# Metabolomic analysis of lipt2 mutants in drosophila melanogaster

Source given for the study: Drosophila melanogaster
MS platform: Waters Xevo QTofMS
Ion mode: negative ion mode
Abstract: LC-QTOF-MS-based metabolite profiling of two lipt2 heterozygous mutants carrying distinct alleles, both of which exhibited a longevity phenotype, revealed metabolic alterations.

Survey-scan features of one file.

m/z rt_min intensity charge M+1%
240.971 0.18 1.9e1 - -
112.989 0.28 1.9e1 - -
202.987 0.30 3.1e1 - -
187.012 0.32 1.2e2 - -
172.997 0.32 2.1e1 - -
201.027 0.33 6.0e2 1 20
283.032 0.33 1.1e2 - -
366.989 0.33 2.8e1 - -
145.101 0.33 2.0e1 - -
127.004 0.35 1.4e2 - -
299.003 0.35 1.3e2 - -
238.997 0.35 1.1e2 - -
463.009 0.35 3.7e1 - -
338.952 0.35 3.7e1 - -
398.981 0.35 2.9e1 - -
496.960 0.35 2.5e1 - -
141.019 0.36 1.0e3 1 5
156.993 0.36 9.7e2 - -
336.973 0.36 1.3e2 - -
142.976 0.36 1.1e2 - -
158.992 0.36 9.5e1 - -
352.946 0.36 8.3e1 - -
396.980 0.36 6.7e1 - -
254.973 0.36 6.6e1 - -
418.978 0.36 6.1e1 - -
381.006 0.36 5.6e1 - -
142.978 0.37 1.0e2 - -
252.038 0.37 9.8e1 - -
202.028 0.37 8.4e1 - -
173.108 0.37 5.0e1 - -
387.973 0.38 2.7e1 - -
318.064 0.38 2.1e1 - -
154.064 0.39 7.8e2 1 7
152.085 0.39 4.1e2 - -
331.117 0.39 4.2e1 - -
124.010 0.43 1.2e3 1 5
145.064 0.43 5.0e2 - -
88.042 0.43 1.7e2 - -
104.037 0.43 1.3e2 - -
325.126 0.43 1.2e2 - -
131.046 0.43 9.0e1 - -
214.051 0.43 6.3e1 - -
284.101 0.43 5.6e1 - -
143.036 0.43 5.0e1 - -
249.026 0.43 4.7e1 - -
270.087 0.43 2.0e1 - -
270.999 0.43 1.8e1 - -
179.058 0.44 5.3e2 - -
487.184 0.44 2.0e2 - -
89.027 0.44 1.2e2 - -
101.027 0.44 1.1e2 - -
304.074 0.44 9.7e1 - -
164.041 0.44 9.5e1 - -
501.118 0.44 8.9e1 - -
71.016 0.44 8.9e1 1 11
113.027 0.44 8.3e1 - -
118.053 0.44 8.2e1 - -
119.037 0.44 7.5e1 - -
239.079 0.44 7.3e1 - -
161.048 0.44 6.9e1 - -
344.105 0.44 4.9e1 - -
473.160 0.44 2.8e1 - -
149.048 0.44 2.0e1 - -
74.026 0.44 1.9e1 - -
376.104 0.45 9.0e2 1 17
466.125 0.45 7.0e2 1 15
401.132 0.45 5.2e2 1 20
718.219 0.45 3.6e2 1 37
430.161 0.45 1.1e2 - -
341.109 0.45 1.0e2 - -
387.117 0.45 8.9e1 - -
446.152 0.45 5.0e1 - -
556.166 0.45 4.4e1 - -
488.177 0.45 4.3e1 - -
753.213 0.45 3.8e1 - -
181.071 0.45 3.4e1 - -
225.068 0.45 2.6e1 - -
456.175 0.46 1.3e2 - -
341.111 0.46 1.0e2 - -
808.236 0.46 5.9e1 1 50
114.058 0.47 5.8e2 - -
294.121 0.47 5.2e1 - -
866.258 0.47 1.7e1 - -
559.174 0.49 6.7e1 - -
639.238 0.49 2.2e1 - -
328.132 0.49 1.8e1 - -
482.130 0.50 1.3e2 - -
297.124 0.50 3.9e1 - -
115.064 0.50 3.6e1 - -
99.011 0.50 2.6e1 - -
644.175 0.50 1.8e1 - -
242.082 0.51 2.1e2 - -
78.961 0.51 8.0e1 - -
323.081 0.51 6.4e1 - -
665.201 0.51 4.6e1 1 20
140.013 0.52 3.6e2 - -
168.045 0.52 1.8e2 1 7
116.074 0.52 6.2e1 - -
215.118 0.54 2.0e1 - -
156.992 0.58 5.6e1 - -
148.045 0.59 6.4e1 - -
141.017 0.64 1.2e2 - -
142.975 0.66 1.8e1 - -
127.002 0.68 3.8e1 - -
180.067 0.70 1.9e2 - -
217.006 0.71 7.2e1 - -
217.002 0.73 7.3e1 - -
529.137 0.79 2.4e1 - -
253.071 0.80 7.2e2 1 9
291.029 0.80 2.9e1 - -
761.227 0.80 2.0e1 - -
130.088 0.81 1.7e2 1 8
507.145 0.81 1.6e2 - -
78.960 0.81 3.3e1 - -
96.970 0.81 2.4e1 - -
156.990 0.82 2.2e1 - -
127.005 0.84 1.8e1 - -
400.124 0.85 6.1e1 1 18
146.046 0.86 1.9e3 1 8
128.036 0.86 2.1e2 1 9
102.057 0.87 7.6e1 - -
132.031 0.88 7.6e2 1 6
147.050 0.88 1.1e2 - -
333.062 0.89 5.5e1 1 7
115.005 0.89 3.0e1 - -
88.041 0.92 4.5e1 - -
258.042 0.93 3.5e1 - -
156.992 0.96 3.4e1 - -
236.080 1.01 5.5e1 - -
413.094 1.01 2.6e1 - -
391.109 1.02 3.1e2 1 14
195.050 1.03 4.2e3 - -
293.029 1.03 2.4e2 - -
197.058 1.03 1.2e2 - -
78.961 1.03 9.7e1 - -
129.020 1.03 8.8e1 - -
292.925 1.03 7.3e1 - -
135.031 1.03 3.1e1 - -
96.971 1.06 9.0e2 - -
176.939 1.06 1.7e2 - -
193.035 1.06 6.2e1 - -
177.041 1.06 2.4e1 - -
183.017 1.07 3.2e2 - -
167.022 1.07 1.9e2 - -
132.949 1.07 1.3e2 - -
134.944 1.07 5.0e1 - -
265.003 1.07 3.3e1 - -
147.031 1.07 1.8e1 - -
70.948 1.08 5.9e1 - -
119.037 1.10 2.8e1 - -
357.003 1.13 3.5e1 - -
259.024 1.15 2.5e2 - -
387.075 1.15 2.6e1 - -
135.033 1.16 2.0e1 - -
210.984 1.17 2.9e1 - -
200.100 1.17 2.6e1 - -
175.026 1.17 2.0e1 - -
226.997 1.19 7.3e2 1 6
173.010 1.19 1.7e2 1 5
191.021 1.19 9.1e1 - -
112.989 1.19 4.0e1 - -
99.010 1.20 1.0e2 - -
191.019 1.20 7.9e1 1 8
208.988 1.20 6.8e1 - -
111.009 1.20 4.0e1 - -
142.999 1.20 3.3e1 - -
127.000 1.20 1.9e1 - -
208.985 1.21 7.0e1 - -
445.050 1.23 4.4e1 - -
445.056 1.26 4.3e1 - -
289.032 1.27 2.9e1 - -
80.918 1.28 6.9e1 - -
78.922 1.28 5.9e1 - -
236.077 1.28 5.9e1 1 13
160.843 1.29 4.0e1 - -
116.896 1.29 2.2e1 - -
253.009 1.29 1.8e1 - -
171.007 1.30 5.3e2 - -
78.961 1.30 3.4e1 - -
193.036 1.31 1.5e2 - -
202.987 1.31 1.9e1 - -
103.007 1.33 2.4e1 - -
156.993 1.40 3.9e1 - -
89.026 1.42 7.3e1 - -
179.057 1.46 2.2e1 - -
184.002 1.46 1.8e1 - -
217.005 1.48 8.4e1 - -
202.992 1.53 2.2e1 - -
112.986 1.53 1.7e1 - -
259.023 1.54 2.9e1 - -
174.099 1.58 5.8e2 - -
173.099 1.58 4.9e1 - -
174.100 1.59 4.2e2 - -
118.920 1.59 5.7e1 - -
129.020 1.64 1.7e1 - -
119.033 1.68 2.0e1 - -
128.035 1.78 6.0e1 - -
119.034 1.92 2.6e1 - -
112.988 1.95 1.8e1 - -
127.002 1.97 5.8e1 - -
